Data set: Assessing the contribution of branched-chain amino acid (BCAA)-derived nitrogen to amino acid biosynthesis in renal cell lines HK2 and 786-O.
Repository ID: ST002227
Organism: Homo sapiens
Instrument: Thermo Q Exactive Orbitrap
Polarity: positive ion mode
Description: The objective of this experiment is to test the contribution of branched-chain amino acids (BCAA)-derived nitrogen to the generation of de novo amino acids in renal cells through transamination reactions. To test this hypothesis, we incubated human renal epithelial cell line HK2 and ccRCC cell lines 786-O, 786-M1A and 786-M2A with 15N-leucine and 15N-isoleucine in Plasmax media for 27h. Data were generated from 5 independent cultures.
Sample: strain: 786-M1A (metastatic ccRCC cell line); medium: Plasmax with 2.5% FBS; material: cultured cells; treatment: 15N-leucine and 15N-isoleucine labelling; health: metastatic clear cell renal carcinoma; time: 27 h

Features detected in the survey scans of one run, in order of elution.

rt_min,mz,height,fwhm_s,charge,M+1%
1.56,209.095,3.2e5,17,-,-
1.56,657.384,3.1e5,10,2,67
1.56,634.406,3.1e5,8,-,-
1.56,466.274,2.9e5,10,-,-
1.56,163.110,2.9e5,9,-,-
1.56,432.257,2.8e5,7,-,-
1.56,225.148,2.8e5,6,-,-
1.56,327.173,2.4e5,28,-,-
1.56,528.270,2.3e5,5,-,-
1.58,451.229,9.9e5,12,1,23
1.58,608.385,9.5e5,10,-,-
1.58,98.984,8.3e5,37,-,-
1.58,239.127,7.9e5,8,-,-
1.58,503.292,7.7e5,9,-,-
1.58,500.320,7.7e5,14,1,28
1.58,416.248,7.0e5,9,-,-
1.58,526.291,6.8e5,8,-,-
1.58,467.224,6.7e5,9,-,-
1.58,399.245,6.5e5,10,-,-
1.58,522.318,5.4e5,8,-,-
1.58,528.307,4.7e5,6,-,-
1.58,652.409,4.6e5,10,-,-
1.58,500.268,4.6e5,6,-,-
1.58,506.358,4.2e5,9,-,-
1.58,456.242,4.1e5,9,-,-
1.58,209.153,3.9e5,15,-,-
1.58,155.046,3.9e5,10,-,-
1.58,572.331,3.7e5,9,-,-
1.58,235.153,3.7e5,8,-,-
1.58,386.200,3.6e5,13,-,-
1.58,524.334,3.5e5,10,-,-
1.58,193.101,3.3e5,22,-,-
1.58,343.131,3.2e5,17,-,-
1.58,706.383,3.1e5,9,-,-
1.58,249.184,2.6e5,8,-,-
1.58,482.322,2.5e5,9,-,-
1.58,576.319,2.5e5,10,-,-
1.58,327.137,2.5e5,18,-,-
1.58,221.138,2.4e5,10,-,-
1.60,372.221,1.1e6,8,-,-
1.60,508.374,1.1e6,12,1,27
1.60,207.158,9.1e5,9,-,-
1.60,502.291,8.6e5,10,-,-
1.60,163.075,7.3e5,9,-,-
1.60,436.354,7.3e5,9,-,-
1.60,343.168,6.4e5,22,1,36
1.60,377.231,6.4e5,12,-,-
1.60,525.305,6.0e5,9,2,46
1.60,480.306,5.9e5,9,-,-
1.60,618.331,5.4e5,9,-,-
1.60,481.279,5.2e5,9,-,-
1.60,662.356,4.8e5,8,-,-
1.60,459.265,4.6e5,10,-,-
1.60,192.138,4.3e5,10,-,-
1.60,355.219,4.2e5,10,-,-
1.60,343.200,4.1e5,12,-,-
1.60,412.216,4.0e5,5,-,-
1.60,312.181,3.7e5,32,-,-
1.60,431.093,3.6e5,14,-,-
1.60,437.252,3.6e5,10,-,-
1.60,399.324,3.4e5,18,-,-
1.60,426.356,3.3e5,6,-,-
1.60,546.352,3.1e5,8,-,-
1.60,550.385,2.7e5,6,-,-
1.60,105.070,2.6e5,30,-,-
1.60,466.256,2.1e5,8,-,-
1.62,277.127,1.1e6,8,-,-
1.62,564.357,9.8e5,8,-,-
1.62,474.290,8.5e5,12,2,55
1.62,172.133,7.3e5,10,-,-
1.62,430.263,4.8e5,8,-,-
1.62,298.149,4.1e5,12,-,-
1.62,342.175,3.9e5,9,-,-
1.62,368.190,3.8e5,5,-,-
1.62,226.179,3.2e5,5,-,-
1.62,438.296,3.1e5,6,-,-
1.62,173.080,2.1e5,22,-,-
1.62,428.372,1.9e5,5,-,-
1.64,299.109,8.3e5,8,-,-
1.64,452.276,7.3e5,10,2,51
1.64,574.304,6.1e5,10,-,-
1.64,452.311,5.6e5,8,-,-
1.64,363.176,5.3e5,26,-,-
1.64,325.157,4.0e5,30,-,-
1.64,544.336,3.9e5,9,-,-
1.64,244.190,3.6e5,5,-,-
1.64,493.375,3.6e5,8,-,-
1.64,273.169,3.6e5,5,-,-
1.64,288.288,3.3e5,35,-,-
1.64,399.356,2.8e5,9,-,-
1.64,105.033,2.0e5,31,-,-
1.64,153.090,1.6e5,17,-,-
1.66,408.322,7.4e5,9,-,-
1.66,491.359,7.2e5,8,-,-
1.66,247.110,6.6e5,6,-,-
1.66,494.323,5.6e5,8,-,-
1.66,432.322,3.7e5,8,-,-
1.66,223.117,3.5e5,6,-,-
1.66,167.154,3.1e5,12,-,-
1.66,398.325,2.9e5,9,-,-
